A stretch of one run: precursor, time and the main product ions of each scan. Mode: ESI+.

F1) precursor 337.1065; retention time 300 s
- very strong [above 50% of base peak]: 151.0144 179.9867 229.0736 240.9088 246.9744 306.9775 324.9900 325.1433 335.2128 335.2520

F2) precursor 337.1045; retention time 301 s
- very strong [above 50% of base peak]: 337.1051
- strong [15-50%]: 215.0535 220.9823 244.9438 303.1096 319.2877
- medium [4-15%]: 198.9096 208.9716 316.9001 335.1813

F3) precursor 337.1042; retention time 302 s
- very strong [above 50% of base peak]: 337.1042
- strong [15-50%]: 319.2923
- medium [4-15%]: 151.1018 162.9784 200.9681 214.9799 239.0432 249.9959 263.0200 289.0320

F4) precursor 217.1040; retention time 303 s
- very strong [above 50% of base peak]: 217.1048
- strong [15-50%]: 131.0008 156.9720 167.0189 195.0129 211.0096
- medium [4-15%]: 83.0835 149.0124 151.9380 162.9380

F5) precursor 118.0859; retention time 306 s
- very strong [above 50% of base peak]: 118.0863
- medium [4-15%]: 118.1212
- weak [below 4%]: 116.9899 117.9554 118.0327 118.0572

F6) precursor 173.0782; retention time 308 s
- very strong [above 50% of base peak]: 150.0139 173.0763
- strong [15-50%]: 132.0038 149.9435 168.0220
- medium [4-15%]: 131.9508 149.9139 154.9494 156.1392 167.9487

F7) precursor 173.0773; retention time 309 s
- very strong [above 50% of base peak]: 150.0134 173.0785
- medium [4-15%]: 84.9590 115.9580 122.0051 149.0149 149.9400 151.0180 159.0445 165.0036

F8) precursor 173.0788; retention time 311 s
- very strong [above 50% of base peak]: 173.0764
- strong [15-50%]: 150.0143 167.9499
- medium [4-15%]: 95.0012 116.9738 122.0174 130.0326 151.9268 168.0159 170.1062

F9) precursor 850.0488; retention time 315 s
- very strong [above 50% of base peak]: 807.9984 850.0455
- strong [15-50%]: 809.0024
- medium [4-15%]: 129.1013 299.9247 319.9359 655.9639 675.9779 807.9318 808.9575

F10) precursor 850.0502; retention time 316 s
- very strong [above 50% of base peak]: 807.9999
- strong [15-50%]: 850.0526
- medium [4-15%]: 120.0787 246.9213 319.9304 379.0369 563.9666 568.3002 675.9887 809.0286

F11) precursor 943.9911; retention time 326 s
- very strong [above 50% of base peak]: 943.9886
- strong [15-50%]: 84.0402 86.0923 327.2083 712.7715 795.8597 820.0468 894.1039
- medium [4-15%]: 255.1502 410.8940

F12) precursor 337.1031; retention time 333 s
- very strong [above 50% of base peak]: 337.1060
- medium [4-15%]: 149.0191 151.0962 156.1383 204.9517 235.0855 250.0612 277.2838 291.0652 325.9648

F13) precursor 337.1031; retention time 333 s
- very strong [above 50% of base peak]: 337.1034
- medium [4-15%]: 200.0016 232.9562 265.7034 284.0882 287.9639 306.9199 319.2900 330.9186 331.2147

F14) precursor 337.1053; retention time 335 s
- very strong [above 50% of base peak]: 294.0084 331.2141
- strong [15-50%]: 165.0106 201.0360 205.0167 227.0015 228.0393 239.2370 277.8557 289.8800

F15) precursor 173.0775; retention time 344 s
- very strong [above 50% of base peak]: 150.0133 173.0777
- medium [4-15%]: 122.0186 131.9348 132.0030 132.0630 149.9388 149.9600 151.9341 167.9562

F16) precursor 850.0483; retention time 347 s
- very strong [above 50% of base peak]: 807.9999
- strong [15-50%]: 809.0175 850.0524
- medium [4-15%]: 543.9659 675.9766 807.8956
- weak [below 4%]: 319.9254 431.9507 779.4211 810.0186

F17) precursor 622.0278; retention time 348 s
- very strong [above 50% of base peak]: 622.0316
- medium [4-15%]: 247.9317 248.9206 267.9417 539.9971
- weak [below 4%]: 221.9901 289.9478 290.9303 395.9996 480.1029

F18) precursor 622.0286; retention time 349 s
- very strong [above 50% of base peak]: 622.0319
- medium [4-15%]: 244.9282 247.9248 331.9640 373.9703 382.9613 413.9816 475.9999 477.9898 600.0114

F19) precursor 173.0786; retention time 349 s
- very strong [above 50% of base peak]: 173.0782
- strong [15-50%]: 131.9307 149.9403 150.0124
- medium [4-15%]: 96.0434 102.9704 130.9331 132.0017 132.9261 165.0037

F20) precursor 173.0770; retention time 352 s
- very strong [above 50% of base peak]: 150.0129 173.0767
- strong [15-50%]: 132.0040 167.9510
- medium [4-15%]: 84.9613 132.8837 151.9345 155.9779 160.9887 169.9928

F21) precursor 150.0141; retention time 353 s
- very strong [above 50% of base peak]: 150.0134
- medium [4-15%]: 87.0444 89.0637 122.0972 126.9717 126.9947 128.0155 128.0414 133.9319 146.9922

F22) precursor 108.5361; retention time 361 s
- very strong [above 50% of base peak]: 96.0096
- strong [15-50%]: 87.0043 98.0131

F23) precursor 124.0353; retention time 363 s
- very strong [above 50% of base peak]: 80.0387 80.0496 83.9758 109.0381

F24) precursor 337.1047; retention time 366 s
- very strong [above 50% of base peak]: 337.1076
- strong [15-50%]: 209.1219
- medium [4-15%]: 132.8890 193.9776 240.9314 257.0184 282.8911 297.8582 317.0039 335.2561

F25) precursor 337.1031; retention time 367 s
- very strong [above 50% of base peak]: 337.1000
- strong [15-50%]: 206.0451 294.1143
- medium [4-15%]: 99.9863 180.1461 250.9744 257.0731 267.9244 269.9704 326.9427

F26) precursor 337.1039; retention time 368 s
- very strong [above 50% of base peak]: 337.1023
- strong [15-50%]: 309.9859 331.2213 335.2032
- medium [4-15%]: 137.1401 165.9806 176.9917 293.9253 333.2603 335.1432

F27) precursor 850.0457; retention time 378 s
- very strong [above 50% of base peak]: 807.9984 850.0443
- strong [15-50%]: 675.9769 809.0049
- medium [4-15%]: 451.9591 563.9732 807.8688
- weak [below 4%]: 244.1397 523.9594 695.9873

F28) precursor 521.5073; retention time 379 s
- very strong [above 50% of base peak]: 498.4932 507.4964
- strong [15-50%]: 80.9443 294.9766 500.8073 507.4307 520.0050
- medium [4-15%]: 301.9118 395.4224 499.0315

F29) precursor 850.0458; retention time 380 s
- very strong [above 50% of base peak]: 808.0005
- strong [15-50%]: 809.0052 850.0519
- medium [4-15%]: 236.9573 245.9328 543.9667 544.9615 655.9775 675.9755 790.9452

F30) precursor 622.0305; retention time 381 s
- very strong [above 50% of base peak]: 622.0297
- medium [4-15%]: 245.9363 246.9230 289.9422 353.9449 393.9735 413.9774 449.1222 558.0163
- weak [below 4%]: 311.0213

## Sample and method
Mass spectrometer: maXis
Study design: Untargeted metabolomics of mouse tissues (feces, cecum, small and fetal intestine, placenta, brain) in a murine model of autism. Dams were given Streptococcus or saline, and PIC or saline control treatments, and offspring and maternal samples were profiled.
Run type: blank
Dataset: CalTech murine model autism study
